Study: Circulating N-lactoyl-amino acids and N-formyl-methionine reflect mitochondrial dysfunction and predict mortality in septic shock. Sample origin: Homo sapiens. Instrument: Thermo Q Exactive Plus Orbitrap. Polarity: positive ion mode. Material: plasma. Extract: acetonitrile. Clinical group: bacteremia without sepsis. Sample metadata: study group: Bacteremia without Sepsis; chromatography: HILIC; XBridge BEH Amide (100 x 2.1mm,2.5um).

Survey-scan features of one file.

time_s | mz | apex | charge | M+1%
135 | 496.389 | 1.3e5 | - | -
135 | 194.092 | 1.1e5 | - | -
135 | 522.396 | 8.1e4 | - | -
135 | 602.393 | 7.5e4 | - | -
135 | 410.290 | 7.0e4 | - | -
135 | 164.074 | 6.6e4 | - | -
135 | 549.374 | 5.6e4 | - | -
135 | 616.332 | 5.5e4 | - | -
137 | 86.096 | 2.3e5 | - | -
137 | 496.370 | 1.7e5 | 1 | 38
137 | 352.165 | 1.3e5 | - | -
137 | 562.328 | 1.1e5 | - | -
137 | 504.343 | 8.6e4 | - | -
137 | 438.298 | 7.9e4 | - | -
137 | 484.331 | 6.0e4 | - | -
137 | 532.338 | 5.9e4 | - | -
137 | 354.227 | 4.8e4 | - | -
138 | 173.078 | 2.4e5 | - | -
138 | 108.044 | 1.4e5 | - | -
138 | 483.364 | 1.0e5 | - | -
138 | 295.122 | 8.3e4 | - | -
138 | 989.655 | 6.3e4 | - | -
138 | 153.088 | 5.8e4 | - | -
139 | 527.296 | 5.4e5 | - | -
139 | 578.392 | 4.1e5 | - | -
139 | 223.105 | 3.3e5 | - | -
139 | 496.310 | 3.1e5 | - | -
139 | 241.093 | 2.7e5 | - | -
139 | 511.359 | 2.0e5 | - | -
139 | 85.028 | 1.9e5 | - | -
139 | 318.254 | 1.8e5 | - | -
139 | 413.309 | 5.7e4 | - | -
139 | 239.078 | 5.2e4 | - | -
139 | 148.039 | 4.6e4 | - | -
139 | 496.707 | 4.5e4 | - | -
140 | 177.066 | 6.6e5 | 1 | 10
140 | 496.302 | 3.8e5 | 1 | 21
140 | 499.348 | 3.6e5 | - | -
140 | 991.672 | 3.2e5 | 1 | 67
140 | 124.076 | 2.5e5 | - | -
140 | 508.340 | 2.0e5 | - | -
140 | 123.092 | 9.4e4 | - | -
140 | 124.083 | 8.6e4 | - | -
140 | 997.624 | 7.1e4 | - | -
140 | 141.102 | 6.6e4 | - | -
140 | 427.089 | 6.0e4 | - | -
140 | 510.392 | 6.0e4 | - | -
140 | 153.003 | 6.0e4 | - | -
140 | 279.170 | 5.9e4 | - | -
140 | 251.048 | 5.6e4 | - | -
140 | 316.229 | 5.4e4 | - | -
140 | 92.049 | 5.2e4 | - | -
140 | 142.086 | 5.1e4 | - | -
140 | 585.261 | 4.9e4 | - | -
140 | 176.071 | 4.7e4 | - | -
141 | 130.086 | 3.9e5 | 1 | 11
141 | 259.177 | 3.8e5 | 1 | 13
141 | 104.107 | 3.7e5 | - | -
141 | 558.295 | 3.7e5 | 1 | 25
141 | 86.096 | 1.8e5 | - | -
141 | 497.381 | 9.9e4 | - | -
141 | 251.128 | 7.9e4 | - | -
141 | 392.288 | 6.3e4 | - | -
141 | 246.181 | 6.2e4 | - | -
141 | 128.107 | 4.9e4 | - | -
143 | 554.393 | 5.6e5 | 1 | 30
143 | 528.310 | 3.9e5 | - | -
143 | 160.097 | 3.1e5 | - | -
143 | 191.022 | 1.5e5 | - | -
143 | 151.061 | 1.1e5 | - | -
143 | 530.323 | 8.8e4 | - | -
143 | 496.399 | 7.1e4 | - | -
143 | 538.350 | 6.7e4 | - | -
143 | 440.337 | 6.2e4 | - | -
143 | 544.119 | 5.9e4 | - | -
143 | 467.139 | 5.5e4 | - | -
143 | 178.036 | 5.1e4 | - | -
143 | 218.150 | 4.8e4 | - | -
143 | 315.134 | 4.5e4 | - | -
144 | 482.324 | 1.0e6 | 1 | 27
144 | 468.308 | 9.3e5 | 1 | 25
144 | 534.295 | 8.5e5 | 1 | 26
144 | 454.293 | 7.1e5 | - | -
144 | 384.274 | 4.5e5 | 1 | 24
144 | 270.043 | 2.8e5 | 1 | 11
144 | 176.051 | 1.7e5 | - | -
144 | 162.055 | 8.3e4 | - | -
144 | 141.066 | 8.0e4 | - | -
144 | 540.366 | 7.7e4 | - | -
144 | 532.281 | 7.7e4 | - | -
144 | 152.028 | 6.1e4 | - | -
144 | 177.112 | 5.9e4 | - | -
144 | 574.317 | 5.3e4 | - | -
144 | 294.149 | 4.5e4 | - | -
145 | 480.309 | 9.4e5 | 1 | 24
145 | 386.290 | 8.5e5 | 1 | 23
145 | 269.059 | 7.4e5 | 1 | 12
145 | 311.070 | 4.8e5 | 1 | 14
145 | 313.085 | 4.1e5 | 1 | 13
145 | 482.360 | 3.6e5 | - | -
